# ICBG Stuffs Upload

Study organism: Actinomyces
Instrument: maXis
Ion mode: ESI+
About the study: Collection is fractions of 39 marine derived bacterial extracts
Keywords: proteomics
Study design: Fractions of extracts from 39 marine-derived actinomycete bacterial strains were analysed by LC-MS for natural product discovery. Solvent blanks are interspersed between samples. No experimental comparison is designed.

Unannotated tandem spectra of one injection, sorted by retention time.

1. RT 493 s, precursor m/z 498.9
(60.3, 51%) | (87.5, 36%) | (91.0, 49%) | (92.3, 38%) | (125.3, 52%) | (159.0, 100%) | (162.9, 44%) | (166.4, 29%) | (173.1, 57%) | (176.1, 51%) | (193.1, 36%) | (227.0, 59%) | (230.9, 52%) | (237.4, 39%) | (241.0, 46%) | (251.1, 45%) | (255.1, 51%) | (266.0, 45%) | (275.2, 34%) | (297.1, 34%) | (298.9, 43%) | (307.2, 65%) | (310.1, 62%) | (322.9, 31%) | (326.2, 42%) | (335.1, 44%) | (366.9, 29%) | (387.3, 37%) | (411.3, 40%) | (430.3, 43%) | (433.4, 32%) | (441.2, 41%) | (492.8, 58%) | (496.8, 36%) | (497.3, 46%) | (498.8, 31%)

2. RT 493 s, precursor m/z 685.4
(154.6, 16%) | (162.9, 15%) | (163.1, 14%) | (189.0, 18%) | (189.4, 14%) | (216.9, 16%) | (230.9, 17%) | (235.1, 22%) | (291.1, 17%) | (294.9, 16%) | (298.9, 13%) | (302.1, 14%) | (318.9, 17%) | (345.0, 16%) | (403.3, 28%) | (475.4, 18%) | (475.4, 15%) | (488.9, 15%) | (555.5, 16%) | (601.5, 15%) | (617.4, 14%) | (623.5, 17%) | (625.6, 16%) | (626.6, 13%) | (639.5, 17%) | (640.9, 14%) | (649.4, 13%) | (668.6, 15%) | (682.4, 14%) | (682.5, 14%) | (682.8, 18%) | (683.4, 14%) | (683.5, 17%) | (683.6, 14%) | (685.4, 100%) | (685.7, 13%)

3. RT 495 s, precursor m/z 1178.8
(159.0, 36%) | (189.0, 23%) | (227.0, 100%) | (248.0, 58%) | (251.1, 25%) | (259.2, 25%) | (315.2, 44%) | (362.9, 61%) | (363.0, 26%) | (379.9, 27%) | (400.6, 25%) | (413.3, 34%) | (430.9, 44%) | (432.9, 27%) | (439.1, 34%) | (455.2, 25%) | (482.2, 26%) | (501.1, 29%) | (504.8, 32%) | (517.4, 27%) | (535.2, 25%) | (556.9, 31%) | (566.9, 25%) | (635.0, 24%) | (667.6, 32%) | (702.9, 27%) | (857.2, 24%) | (867.7, 34%) | (907.2, 27%) | (909.6, 24%) | (1028.8, 27%) | (1047.6, 24%) | (1113.7, 26%) | (1144.8, 25%) | (1158.6, 29%) | (1174.7, 27%)

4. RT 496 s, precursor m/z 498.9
(89.8, 7%) | (130.9, 25%) | (135.8, 38%) | (136.0, 35%) | (144.9, 29%) | (159.0, 100%) | (160.0, 25%) | (179.0, 18%) | (221.1, 30%) | (226.9, 14%) | (226.9, 78%) | (227.9, 18%) | (241.1, 37%) | (282.9, 33%) | (298.9, 29%) | (316.2, 30%) | (322.9, 17%) | (331.2, 19%) | (342.8, 30%) | (344.0, 12%) | (412.9, 24%) | (430.3, 33%) | (432.1, 27%) | (433.2, 23%) | (438.9, 23%) | (443.3, 25%) | (457.3, 22%) | (497.3, 38%)

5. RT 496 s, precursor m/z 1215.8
(155.1, 21%) | (159.0, 22%) | (224.2, 18%) | (227.0, 32%) | (294.9, 19%) | (320.9, 18%) | (359.2, 19%) | (400.9, 16%) | (460.8, 16%) | (470.9, 19%) | (501.3, 17%) | (508.9, 17%) | (557.3, 17%) | (569.5, 16%) | (631.5, 28%) | (633.5, 16%) | (664.9, 25%) | (669.2, 16%) | (673.5, 19%) | (701.4, 18%) | (719.1, 17%) | (743.6, 19%) | (836.2, 21%) | (848.9, 25%) | (854.7, 16%) | (860.8, 19%) | (884.2, 19%) | (907.9, 18%) | (919.6, 16%) | (925.7, 23%) | (933.3, 20%) | (973.8, 19%) | (986.4, 21%) | (991.0, 23%) | (1051.1, 17%) | (1215.7, 100%)

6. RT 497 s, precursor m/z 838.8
(55.3, 14%) | (59.5, 14%) | (76.8, 10%) | (94.4, 14%) | (113.1, 13%) | (117.2, 14%) | (121.1, 12%) | (128.5, 14%) | (141.4, 16%) | (147.9, 12%) | (148.0, 14%) | (157.0, 13%) | (159.0, 47%) | (226.9, 100%) | (229.0, 13%) | (230.9, 11%) | (283.3, 10%) | (298.9, 17%) | (332.4, 15%) | (362.9, 25%) | (369.2, 10%) | (389.3, 11%) | (396.9, 10%) | (424.1, 14%) | (429.3, 17%) | (430.9, 20%) | (526.8, 11%) | (609.5, 13%) | (611.5, 11%) | (647.4, 11%) | (789.5, 12%) | (802.2, 11%) | (818.2, 12%) | (826.1, 12%) | (837.2, 11%) | (838.5, 14%)

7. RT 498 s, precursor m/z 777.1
(122.0, 34%) | (127.1, 35%) | (159.0, 32%) | (175.0, 28%) | (195.1, 25%) | (200.1, 25%) | (211.0, 31%) | (223.1, 27%) | (226.9, 35%) | (233.1, 30%) | (239.2, 34%) | (251.2, 33%) | (253.1, 31%) | (254.8, 25%) | (287.2, 27%) | (291.2, 27%) | (301.2, 31%) | (301.2, 41%) | (362.9, 27%) | (388.8, 25%) | (408.3, 33%) | (409.2, 27%) | (422.2, 25%) | (437.2, 100%) | (439.1, 44%) | (440.2, 25%) | (443.1, 25%) | (446.4, 27%) | (447.3, 27%) | (495.3, 30%) | (516.8, 26%) | (519.4, 30%) | (644.5, 27%) | (709.5, 26%) | (716.3, 30%) | (745.6, 26%)

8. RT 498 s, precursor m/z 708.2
(123.4, 52%) | (165.1, 51%) | (191.1, 59%) | (211.1, 51%) | (221.9, 54%) | (227.9, 55%) | (253.1, 51%) | (275.2, 55%) | (301.2, 77%) | (302.2, 55%) | (327.9, 51%) | (333.2, 67%) | (362.9, 55%) | (369.2, 51%) | (371.2, 59%) | (405.3, 51%) | (409.3, 57%) | (430.2, 57%) | (439.2, 51%) | (529.8, 53%) | (560.0, 61%) | (607.4, 79%) | (607.5, 52%) | (614.7, 53%) | (666.6, 54%) | (670.2, 57%) | (678.4, 58%) | (688.8, 84%) | (702.8, 53%) | (705.7, 59%) | (706.0, 55%) | (706.1, 75%) | (706.5, 63%) | (706.5, 100%) | (708.2, 52%) | (708.5, 52%)

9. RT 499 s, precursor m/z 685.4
(80.3, 4%) | (129.0, 6%) | (131.1, 5%) | (177.1, 5%) | (177.1, 5%) | (195.1, 4%) | (225.8, 4%) | (235.1, 5%) | (236.1, 4%) | (262.1, 4%) | (267.1, 5%) | (273.2, 5%) | (275.2, 4%) | (287.1, 4%) | (291.2, 4%) | (304.8, 5%) | (371.2, 4%) | (376.0, 4%) | (471.3, 4%) | (499.3, 4%) | (515.4, 5%) | (587.5, 5%) | (612.0, 5%) | (623.6, 4%) | (629.4, 5%) | (631.9, 5%) | (653.4, 5%) | (672.4, 5%) | (682.4, 5%) | (683.4, 5%) | (683.6, 12%) | (683.6, 6%) | (683.7, 5%) | (685.4, 100%) | (685.6, 8%) | (685.7, 5%)

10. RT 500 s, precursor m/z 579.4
(97.1, 30%) | (118.0, 22%) | (146.4, 34%) | (198.3, 20%) | (211.2, 22%) | (213.0, 22%) | (220.1, 21%) | (226.9, 22%) | (230.9, 21%) | (243.1, 21%) | (295.2, 22%) | (301.2, 100%) | (303.0, 35%) | (309.1, 25%) | (319.1, 21%) | (333.2, 25%) | (349.2, 30%) | (372.2, 28%) | (393.2, 24%) | (430.8, 28%) | (496.3, 20%) | (511.4, 27%) | (511.9, 22%) | (517.4, 28%) | (521.3, 21%) | (538.4, 26%) | (538.9, 26%) | (561.4, 22%) | (562.4, 22%) | (576.4, 23%) | (576.6, 28%) | (576.9, 31%) | (577.4, 23%) | (577.9, 22%) | (579.3, 21%) | (579.4, 23%)

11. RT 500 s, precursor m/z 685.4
(121.1, 11%) | (130.5, 11%) | (136.0, 11%) | (139.1, 9%) | (162.9, 11%) | (238.4, 13%) | (262.9, 14%) | (291.3, 11%) | (361.3, 10%) | (369.2, 10%) | (401.0, 15%) | (417.3, 10%) | (446.3, 9%) | (449.0, 9%) | (479.3, 11%) | (503.3, 10%) | (517.7, 10%) | (551.4, 9%) | (613.4, 13%) | (625.5, 9%) | (625.5, 13%) | (640.3, 12%) | (640.4, 10%) | (656.2, 10%) | (663.4, 12%) | (666.4, 13%) | (668.4, 9%) | (671.6, 11%) | (683.4, 15%) | (683.5, 21%) | (683.6, 15%) | (683.8, 10%) | (683.9, 14%) | (685.4, 100%) | (685.6, 13%) | (685.6, 17%)

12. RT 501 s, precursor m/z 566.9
(58.7, 15%) | (76.7, 23%) | (91.0, 19%) | (95.1, 18%) | (133.0, 18%) | (158.8, 18%) | (159.0, 100%) | (227.0, 79%) | (228.0, 18%) | (230.9, 24%) | (231.1, 20%) | (298.9, 18%) | (301.2, 22%) | (309.2, 28%) | (319.2, 23%) | (344.8, 17%) | (350.2, 22%) | (414.5, 18%) | (437.0, 19%) | (445.3, 16%) | (461.0, 14%) | (489.2, 20%) | (493.2, 21%) | (498.4, 14%) | (504.5, 17%) | (524.3, 27%) | (532.3, 25%) | (562.8, 22%) | (563.4, 19%) | (566.6, 17%)

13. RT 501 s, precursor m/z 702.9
(126.1, 16%) | (130.2, 17%) | (132.2, 18%) | (133.9, 16%) | (159.0, 61%) | (161.7, 15%) | (163.0, 15%) | (188.9, 14%) | (191.2, 15%) | (222.9, 14%) | (226.6, 15%) | (227.0, 100%) | (275.1, 19%) | (293.0, 17%) | (294.9, 14%) | (297.1, 16%) | (301.2, 15%) | (303.1, 16%) | (319.2, 15%) | (329.2, 16%) | (335.2, 15%) | (363.2, 19%) | (363.9, 15%) | (379.2, 19%) | (387.2, 16%) | (421.3, 15%) | (436.8, 20%) | (447.2, 18%) | (574.4, 17%) | (640.5, 15%) | (696.5, 15%) | (699.5, 29%) | (699.5, 14%) | (701.1, 15%) | (702.7, 15%) | (702.9, 15%)

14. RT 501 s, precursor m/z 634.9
(85.1, 12%) | (127.3, 11%) | (159.0, 33%) | (161.0, 13%) | (162.9, 12%) | (175.1, 19%) | (177.1, 11%) | (178.8, 11%) | (193.8, 12%) | (215.1, 11%) | (227.0, 100%) | (263.1, 11%) | (280.2, 12%) | (281.1, 13%) | (291.2, 12%) | (298.9, 16%) | (300.9, 12%) | (301.2, 11%) | (329.2, 16%) | (339.2, 12%) | (357.3, 12%) | (362.9, 11%) | (365.2, 14%) | (370.9, 13%) | (371.2, 11%) | (424.7, 14%) | (429.3, 11%) | (457.4, 11%) | (496.8, 17%) | (606.6, 14%) | (614.4, 12%) | (632.4, 12%) | (634.7, 19%) | (634.9, 12%) | (635.1, 16%) | (635.2, 13%)

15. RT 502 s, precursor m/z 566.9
(91.0, 22%) | (123.5, 10%) | (124.1, 14%) | (129.7, 10%) | (137.1, 18%) | (141.0, 10%) | (146.8, 17%) | (155.2, 11%) | (157.0, 11%) | (159.0, 100%) | (162.9, 10%) | (177.2, 11%) | (217.0, 13%) | (225.0, 12%) | (226.8, 10%) | (226.9, 45%) | (229.0, 12%) | (229.5, 11%) | (230.9, 11%) | (257.0, 11%) | (280.9, 10%) | (284.9, 11%) | (291.2, 11%) | (338.2, 11%) | (340.9, 12%) | (372.2, 11%) | (395.9, 12%) | (404.2, 12%) | (418.3, 11%) | (443.4, 12%) | (461.0, 11%) | (511.3, 12%) | (537.8, 13%) | (563.4, 14%) | (564.6, 11%) | (565.3, 10%)

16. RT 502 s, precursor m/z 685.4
(84.6, 9%) | (135.0, 17%) | (162.9, 9%) | (184.9, 10%) | (215.1, 8%) | (229.0, 12%) | (230.9, 8%) | (239.1, 8%) | (249.1, 13%) | (265.2, 9%) | (276.9, 10%) | (293.1, 9%) | (301.2, 18%) | (334.9, 10%) | (346.8, 9%) | (352.9, 8%) | (373.6, 9%) | (385.2, 8%) | (420.9, 8%) | (480.8, 9%) | (517.5, 10%) | (547.4, 8%) | (614.9, 9%) | (620.4, 8%) | (630.7, 9%) | (647.4, 9%) | (650.4, 10%) | (651.4, 8%) | (653.4, 8%) | (668.7, 10%) | (682.4, 9%) | (683.6, 16%) | (685.4, 100%) | (685.6, 20%) | (685.6, 9%) | (685.8, 16%)

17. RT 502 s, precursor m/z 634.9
(70.1, 15%) | (96.2, 16%) | (107.6, 17%) | (137.5, 15%) | (140.1, 15%) | (159.0, 60%) | (160.0, 13%) | (165.1, 15%) | (180.0, 14%) | (198.1, 15%) | (199.5, 17%) | (226.6, 15%) | (227.0, 100%) | (249.1, 14%) | (262.9, 17%) | (270.9, 16%) | (288.2, 16%) | (311.1, 15%) | (311.3, 13%) | (349.2, 14%) | (359.2, 19%) | (400.3, 16%) | (423.2, 16%) | (528.6, 14%) | (533.3, 14%) | (545.4, 18%) | (546.5, 19%) | (567.4, 13%) | (571.4, 13%) | (597.6, 13%) | (614.7, 20%) | (616.1, 19%) | (631.4, 23%) | (631.8, 20%) | (634.8, 20%) | (634.9, 14%)

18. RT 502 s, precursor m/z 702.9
(48.6, 12%) | (78.7, 15%) | (83.5, 10%) | (87.0, 11%) | (91.0, 13%) | (92.1, 12%) | (119.8, 13%) | (123.0, 13%) | (159.0, 46%) | (172.2, 11%) | (210.8, 11%) | (212.4, 13%) | (223.1, 13%) | (227.0, 100%) | (237.1, 11%) | (256.0, 11%) | (283.1, 11%) | (292.3, 12%) | (294.9, 19%) | (335.2, 12%) | (362.9, 16%) | (363.0, 10%) | (363.2, 12%) | (449.7, 12%) | (486.5, 11%) | (499.4, 10%) | (516.4, 14%) | (554.4, 10%) | (600.6, 11%) | (612.6, 10%) | (662.4, 10%) | (666.4, 14%) | (677.5, 12%) | (683.5, 12%) | (700.0, 10%) | (701.0, 12%)

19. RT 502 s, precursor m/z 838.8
(84.6, 11%) | (91.0, 8%) | (123.0, 9%) | (159.0, 23%) | (160.0, 8%) | (161.0, 9%) | (174.9, 9%) | (175.1, 11%) | (185.1, 9%) | (185.8, 9%) | (202.8, 11%) | (221.7, 10%) | (226.7, 11%) | (227.0, 100%) | (228.0, 9%) | (236.2, 9%) | (278.1, 9%) | (279.1, 11%) | (294.9, 19%) | (362.9, 39%) | (364.9, 8%) | (391.2, 9%) | (430.9, 15%) | (442.3, 8%) | (479.8, 10%) | (568.5, 9%) | (575.5, 8%) | (592.9, 9%) | (629.5, 10%) | (748.8, 10%) | (834.1, 9%) | (835.6, 8%) | (836.5, 10%) | (836.9, 11%) | (838.6, 9%) | (838.8, 12%)

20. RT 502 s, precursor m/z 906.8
(103.0, 10%) | (146.3, 13%) | (159.0, 21%) | (159.0, 13%) | (161.0, 11%) | (176.0, 10%) | (217.1, 13%) | (227.0, 100%) | (228.0, 13%) | (278.1, 11%) | (285.0, 11%) | (294.9, 19%) | (301.2, 12%) | (320.9, 12%) | (328.0, 10%) | (335.2, 11%) | (357.2, 11%) | (361.0, 11%) | (362.9, 27%) | (364.9, 10%) | (371.2, 13%) | (399.3, 14%) | (410.3, 10%) | (430.9, 19%) | (440.1, 11%) | (452.8, 13%) | (465.2, 11%) | (566.9, 11%) | (587.5, 11%) | (684.5, 11%) | (714.9, 11%) | (747.7, 11%) | (764.0, 17%) | (770.9, 12%) | (831.6, 12%) | (904.5, 13%)

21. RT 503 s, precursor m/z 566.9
(48.5, 12%) | (76.3, 16%) | (91.0, 19%) | (98.4, 14%) | (159.0, 72%) | (160.0, 19%) | (161.0, 20%) | (175.1, 14%) | (180.0, 11%) | (207.1, 13%) | (218.9, 18%) | (226.9, 100%) | (227.0, 10%) | (230.9, 17%) | (267.3, 14%) | (282.9, 14%) | (284.2, 16%) | (294.9, 12%) | (294.9, 18%) | (343.2, 13%) | (352.2, 12%) | (369.2, 19%) | (371.2, 25%) | (427.3, 34%) | (431.7, 15%) | (520.9, 16%) | (533.3, 14%) | (539.4, 18%) | (545.4, 14%) | (551.5, 11%) | (564.3, 11%) | (564.4, 11%) | (564.6, 11%) | (565.3, 12%) | (565.4, 12%) | (566.6, 17%)

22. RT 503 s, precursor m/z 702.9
(49.6, 7%) | (69.7, 9%) | (74.1, 9%) | (91.0, 8%) | (101.3, 8%) | (113.7, 7%) | (120.1, 9%) | (123.0, 8%) | (135.0, 10%) | (141.8, 8%) | (143.4, 7%) | (159.0, 42%) | (180.1, 7%) | (214.6, 10%) | (226.3, 9%) | (227.0, 100%) | (227.2, 8%) | (227.2, 7%) | (228.0, 13%) | (229.0, 7%) | (273.1, 9%) | (294.9, 9%) | (323.1, 8%) | (377.2, 7%) | (496.4, 7%) | (527.5, 7%) | (532.3, 8%) | (606.4, 12%) | (654.8, 8%) | (670.4, 8%) | (670.5, 11%) | (677.8, 8%) | (683.1, 10%) | (699.6, 8%) | (700.0, 9%) | (702.6, 9%)

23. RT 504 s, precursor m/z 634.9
(91.0, 16%) | (99.5, 15%) | (139.0, 12%) | (157.0, 12%) | (159.0, 61%) | (161.0, 10%) | (172.1, 11%) | (181.1, 13%) | (221.1, 15%) | (222.1, 11%) | (225.1, 11%) | (227.0, 100%) | (228.0, 26%) | (230.9, 12%) | (259.1, 12%) | (277.2, 15%) | (290.9, 12%) | (329.2, 10%) | (334.9, 11%) | (345.2, 11%) | (361.2, 14%) | (432.8, 11%) | (498.3, 11%) | (499.3, 10%) | (529.5, 10%) | (571.5, 11%) | (601.4, 14%) | (608.1, 16%) | (616.4, 12%) | (620.2, 20%) | (631.4, 12%) | (632.6, 12%) | (633.4, 11%) | (634.6, 11%) | (634.7, 13%) | (635.1, 15%)

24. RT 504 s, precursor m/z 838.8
(84.9, 7%) | (111.9, 8%) | (135.1, 7%) | (137.1, 9%) | (151.7, 8%) | (159.0, 20%) | (160.0, 8%) | (196.8, 9%) | (227.0, 100%) | (228.1, 8%) | (233.1, 8%) | (234.6, 10%) | (286.3, 8%) | (294.9, 8%) | (294.9, 9%) | (312.2, 7%) | (357.2, 10%) | (362.9, 23%) | (373.2, 7%) | (420.2, 7%) | (430.9, 10%) | (434.9, 11%) | (440.2, 7%) | (498.9, 7%) | (545.5, 7%) | (558.4, 7%) | (568.8, 7%) | (582.3, 8%) | (636.0, 9%) | (640.6, 9%) | (705.6, 7%) | (754.7, 8%) | (775.5, 8%) | (794.2, 9%) | (838.5, 8%) | (838.9, 9%)

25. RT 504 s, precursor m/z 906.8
(94.5, 12%) | (135.0, 12%) | (136.1, 16%) | (158.8, 13%) | (159.0, 12%) | (193.1, 17%) | (206.4, 14%) | (218.3, 12%) | (227.0, 100%) | (229.0, 13%) | (236.1, 12%) | (243.1, 13%) | (273.1, 14%) | (287.0, 12%) | (294.9, 14%) | (299.1, 11%) | (301.2, 11%) | (311.3, 10%) | (323.2, 13%) | (362.9, 17%) | (374.8, 11%) | (427.2, 15%) | (430.9, 19%) | (431.9, 12%) | (447.3, 14%) | (499.9, 10%) | (559.5, 14%) | (678.9, 11%) | (685.5, 15%) | (718.7, 12%) | (744.6, 11%) | (800.8, 10%) | (823.1, 14%) | (849.8, 11%) | (856.7, 14%) | (874.6, 11%)

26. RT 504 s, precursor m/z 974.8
(137.5, 18%) | (159.0, 44%) | (175.0, 14%) | (176.0, 16%) | (193.2, 16%) | (207.5, 18%) | (227.0, 100%) | (294.9, 15%) | (295.2, 17%) | (297.0, 18%) | (307.1, 14%) | (308.0, 15%) | (318.1, 18%) | (362.9, 47%) | (363.9, 19%) | (366.9, 16%) | (428.4, 16%) | (430.9, 23%) | (431.6, 15%) | (437.2, 21%) | (473.8, 18%) | (481.1, 23%) | (498.9, 22%) | (502.9, 16%) | (512.3, 16%) | (566.8, 16%) | (633.5, 15%) | (634.9, 17%) | (638.9, 15%) | (667.1, 16%) | (686.4, 19%) | (733.6, 19%) | (738.8, 15%) | (739.6, 20%) | (749.2, 15%) | (749.9, 16%)

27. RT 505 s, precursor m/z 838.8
(45.2, 10%) | (90.9, 11%) | (105.3, 10%) | (108.4, 11%) | (113.1, 10%) | (152.4, 10%) | (158.9, 10%) | (159.0, 39%) | (177.1, 12%) | (178.1, 10%) | (227.0, 100%) | (228.0, 15%) | (236.1, 10%) | (288.2, 10%) | (294.8, 10%) | (331.2, 12%) | (332.2, 10%) | (362.9, 31%) | (378.3, 11%) | (378.5, 10%) | (429.1, 10%) | (430.9, 16%) | (432.9, 12%) | (434.9, 11%) | (470.9, 11%) | (500.3, 10%) | (515.9, 10%) | (528.3, 14%) | (539.5, 10%) | (555.6, 12%) | (769.6, 10%) | (774.5, 11%) | (801.9, 10%) | (808.5, 13%) | (836.5, 10%) | (836.6, 11%)

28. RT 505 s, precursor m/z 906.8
(134.6, 10%) | (159.0, 30%) | (161.0, 10%) | (185.1, 10%) | (205.0, 9%) | (227.0, 100%) | (227.9, 12%) | (229.0, 12%) | (273.0, 9%) | (294.9, 15%) | (335.8, 13%) | (352.9, 10%) | (362.9, 39%) | (363.9, 11%) | (364.8, 11%) | (365.0, 10%) | (377.3, 9%) | (383.9, 10%) | (420.9, 9%) | (430.9, 23%) | (431.9, 10%) | (433.9, 12%) | (461.6, 10%) | (463.2, 11%) | (464.4, 13%) | (502.4, 11%) | (566.9, 10%) | (602.8, 10%) | (634.4, 12%) | (655.6, 10%) | (669.3, 10%) | (676.6, 13%) | (708.4, 11%) | (819.4, 10%) | (874.7, 11%) | (903.6, 9%)

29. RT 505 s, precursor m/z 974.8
(65.0, 10%) | (159.0, 35%) | (225.1, 10%) | (226.9, 100%) | (228.9, 8%) | (253.3, 10%) | (267.1, 10%) | (268.4, 9%) | (294.9, 10%) | (311.1, 12%) | (311.3, 9%) | (336.9, 10%) | (343.6, 8%) | (362.9, 37%) | (368.8, 10%) | (371.2, 12%) | (387.8, 10%) | (391.3, 9%) | (410.9, 10%) | (430.9, 29%) | (463.3, 9%) | (492.8, 10%) | (498.9, 16%) | (501.0, 9%) | (537.4, 12%) | (548.9, 8%) | (592.8, 13%) | (614.4, 8%) | (713.6, 8%) | (728.8, 9%) | (729.9, 10%) | (803.4, 10%) | (971.7, 10%) | (974.7, 8%) | (974.8, 16%) | (975.1, 9%)

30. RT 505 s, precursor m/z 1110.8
(108.0, 17%) | (151.0, 15%) | (226.9, 100%) | (301.2, 17%) | (333.2, 20%) | (362.9, 37%) | (381.1, 25%) | (386.4, 15%) | (389.3, 17%) | (430.9, 87%) | (431.9, 20%) | (445.3, 21%) | (445.4, 22%) | (465.2, 17%) | (484.8, 17%) | (495.3, 21%) | (498.9, 37%) | (501.4, 16%) | (535.0, 17%) | (566.9, 20%) | (566.9, 15%) | (567.9, 19%) | (613.1, 20%) | (634.9, 16%) | (649.4, 18%) | (650.4, 17%) | (663.8, 20%) | (702.8, 16%) | (720.7, 24%) | (725.4, 16%) | (778.7, 16%) | (876.7, 19%) | (926.1, 17%) | (1020.7, 17%) | (1106.9, 25%) | (1109.3, 18%)

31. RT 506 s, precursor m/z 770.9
(65.3, 7%) | (91.0, 11%) | (97.1, 6%) | (106.9, 8%) | (121.6, 7%) | (135.0, 9%) | (159.0, 49%) | (159.0, 6%) | (184.5, 6%) | (187.1, 6%) | (193.1, 6%) | (226.9, 100%) | (230.2, 7%) | (230.9, 7%) | (232.6, 7%) | (240.0, 6%) | (294.9, 6%) | (301.2, 6%) | (319.5, 7%) | (335.2, 6%) | (340.2, 7%) | (348.1, 10%) | (362.9, 12%) | (392.3, 7%) | (417.2, 7%) | (428.1, 6%) | (430.9, 8%) | (461.2, 7%) | (476.3, 7%) | (477.8, 6%) | (596.5, 6%) | (672.8, 6%) | (725.6, 6%) | (749.5, 11%) | (767.7, 7%) | (768.5, 6%)

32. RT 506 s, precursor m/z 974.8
(84.2, 16%) | (100.4, 15%) | (133.0, 12%) | (135.0, 15%) | (159.0, 19%) | (160.1, 13%) | (213.0, 14%) | (227.0, 100%) | (227.0, 13%) | (228.0, 22%) | (236.1, 15%) | (294.9, 15%) | (309.1, 11%) | (323.1, 14%) | (362.9, 58%) | (363.3, 12%) | (366.9, 11%) | (381.1, 14%) | (413.2, 17%) | (430.9, 82%) | (451.9, 11%) | (482.8, 13%) | (498.4, 12%) | (498.9, 22%) | (634.9, 11%) | (636.8, 12%) | (637.5, 12%) | (653.5, 12%) | (669.8, 12%) | (698.2, 14%) | (702.9, 12%) | (717.7, 11%) | (725.9, 14%) | (875.8, 13%) | (909.7, 12%) | (964.7, 15%)

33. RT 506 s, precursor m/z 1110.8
(75.4, 13%) | (84.5, 11%) | (159.0, 24%) | (202.7, 14%) | (207.0, 12%) | (226.9, 100%) | (229.0, 12%) | (229.7, 10%) | (268.6, 13%) | (294.9, 11%) | (301.2, 10%) | (339.2, 12%) | (362.9, 34%) | (366.5, 11%) | (389.1, 11%) | (430.9, 24%) | (431.9, 15%) | (439.1, 10%) | (447.3, 11%) | (465.2, 11%) | (469.4, 10%) | (481.4, 11%) | (498.9, 22%) | (501.3, 11%) | (524.1, 10%) | (566.9, 23%) | (634.9, 16%) | (667.4, 13%) | (668.7, 13%) | (698.4, 11%) | (699.6, 10%) | (728.8, 13%) | (735.7, 10%) | (791.6, 10%) | (801.2, 12%) | (830.8, 12%)

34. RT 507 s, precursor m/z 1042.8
(92.8, 14%) | (107.8, 13%) | (135.0, 13%) | (159.0, 21%) | (167.1, 16%) | (171.2, 14%) | (191.1, 13%) | (223.7, 13%) | (226.9, 100%) | (229.0, 16%) | (243.2, 13%) | (277.2, 18%) | (294.9, 13%) | (349.8, 14%) | (362.9, 36%) | (363.0, 19%) | (363.9, 18%) | (379.2, 15%) | (387.0, 12%) | (422.9, 13%) | (430.9, 12%) | (432.9, 12%) | (437.2, 12%) | (441.3, 15%) | (475.3, 15%) | (498.9, 18%) | (503.5, 13%) | (504.4, 12%) | (509.3, 14%) | (566.9, 16%) | (566.9, 13%) | (572.3, 16%) | (605.1, 12%) | (634.9, 14%) | (657.4, 17%) | (908.3, 15%)

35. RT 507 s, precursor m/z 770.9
(61.1, 9%) | (91.0, 7%) | (135.0, 10%) | (137.1, 11%) | (153.1, 8%) | (159.0, 55%) | (193.1, 8%) | (227.0, 100%) | (228.0, 11%) | (233.1, 8%) | (235.1, 8%) | (292.9, 9%) | (301.1, 9%) | (329.2, 7%) | (351.2, 7%) | (362.9, 21%) | (363.0, 9%) | (364.9, 10%) | (364.9, 7%) | (376.2, 8%) | (438.8, 10%) | (487.3, 8%) | (601.1, 8%) | (613.5, 8%) | (617.4, 7%) | (617.4, 7%) | (702.8, 10%) | (720.7, 8%) | (725.8, 10%) | (728.8, 9%) | (745.5, 10%) | (767.5, 11%) | (767.6, 7%) | (770.6, 10%) | (770.7, 7%) | (770.9, 7%)

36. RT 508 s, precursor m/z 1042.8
(127.4, 20%) | (159.0, 16%) | (161.0, 20%) | (226.9, 100%) | (228.0, 16%) | (231.1, 15%) | (242.9, 15%) | (243.1, 16%) | (273.2, 23%) | (315.0, 16%) | (331.7, 19%) | (362.9, 54%) | (381.2, 17%) | (422.2, 15%) | (430.3, 18%) | (430.9, 53%) | (432.9, 15%) | (472.9, 15%) | (495.1, 18%) | (498.9, 32%) | (500.4, 20%) | (502.3, 17%) | (506.8, 19%) | (565.1, 17%) | (566.9, 16%) | (606.9, 16%) | (635.9, 17%) | (686.4, 20%) | (694.4, 19%) | (796.3, 16%) | (803.7, 16%) | (813.2, 17%) | (828.8, 15%) | (838.8, 17%) | (901.9, 15%) | (930.8, 22%)

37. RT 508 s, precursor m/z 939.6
(124.8, 14%) | (135.0, 11%) | (135.6, 12%) | (136.0, 12%) | (159.0, 9%) | (166.6, 14%) | (219.2, 11%) | (227.0, 47%) | (228.0, 12%) | (267.0, 10%) | (288.2, 10%) | (294.9, 12%) | (301.0, 11%) | (301.2, 9%) | (313.0, 9%) | (347.1, 9%) | (362.9, 9%) | (385.2, 11%) | (396.5, 11%) | (430.9, 16%) | (457.4, 10%) | (460.8, 11%) | (527.3, 9%) | (592.8, 11%) | (609.0, 10%) | (644.3, 12%) | (661.4, 11%) | (662.4, 12%) | (673.6, 10%) | (720.7, 9%) | (726.2, 10%) | (771.6, 9%) | (890.6, 10%) | (939.6, 100%) | (939.7, 16%) | (939.8, 9%)

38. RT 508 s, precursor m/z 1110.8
(50.7, 16%) | (159.0, 16%) | (176.3, 17%) | (177.9, 17%) | (211.7, 14%) | (226.9, 100%) | (242.0, 17%) | (294.9, 20%) | (299.0, 17%) | (331.3, 15%) | (425.1, 14%) | (430.9, 48%) | (434.9, 15%) | (446.4, 15%) | (447.3, 17%) | (449.2, 13%) | (449.2, 14%) | (459.1, 14%) | (498.8, 17%) | (498.9, 14%) | (499.9, 15%) | (552.0, 15%) | (566.9, 36%) | (592.8, 17%) | (614.8, 13%) | (622.8, 14%) | (634.9, 41%) | (636.2, 17%) | (658.2, 16%) | (676.4, 15%) | (770.8, 16%) | (809.9, 18%) | (838.8, 20%) | (858.3, 19%) | (981.4, 20%) | (995.7, 15%)

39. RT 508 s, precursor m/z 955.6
(90.1, 26%) | (144.9, 31%) | (144.9, 31%) | (150.6, 30%) | (159.0, 67%) | (160.0, 30%) | (164.1, 28%) | (216.9, 26%) | (226.9, 45%) | (273.1, 38%) | (277.2, 33%) | (309.9, 31%) | (324.9, 39%) | (327.2, 32%) | (339.1, 27%) | (343.2, 39%) | (344.8, 29%) | (366.9, 28%) | (372.1, 32%) | (381.3, 34%) | (382.3, 31%) | (401.2, 28%) | (418.8, 35%) | (478.3, 29%) | (502.9, 29%) | (557.3, 29%) | (651.8, 31%) | (662.8, 34%) | (792.9, 31%) | (809.0, 28%) | (809.6, 29%) | (873.6, 36%) | (919.6, 31%) | (955.4, 40%) | (955.6, 100%) | (955.7, 78%)

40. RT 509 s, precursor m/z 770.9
(87.5, 12%) | (125.4, 15%) | (144.1, 16%) | (154.2, 14%) | (156.1, 12%) | (159.0, 54%) | (175.1, 12%) | (227.0, 100%) | (228.0, 24%) | (237.1, 13%) | (243.9, 12%) | (269.1, 13%) | (270.9, 12%) | (294.9, 18%) | (327.0, 12%) | (330.9, 12%) | (331.3, 15%) | (349.2, 14%) | (353.2, 12%) | (362.9, 19%) | (405.2, 12%) | (417.9, 12%) | (420.9, 12%) | (435.9, 15%) | (447.9, 15%) | (501.2, 12%) | (528.1, 15%) | (614.4, 13%) | (704.5, 13%) | (714.5, 12%) | (729.5, 14%) | (738.5, 12%) | (749.3, 12%) | (767.1, 13%) | (768.6, 17%) | (771.0, 12%)
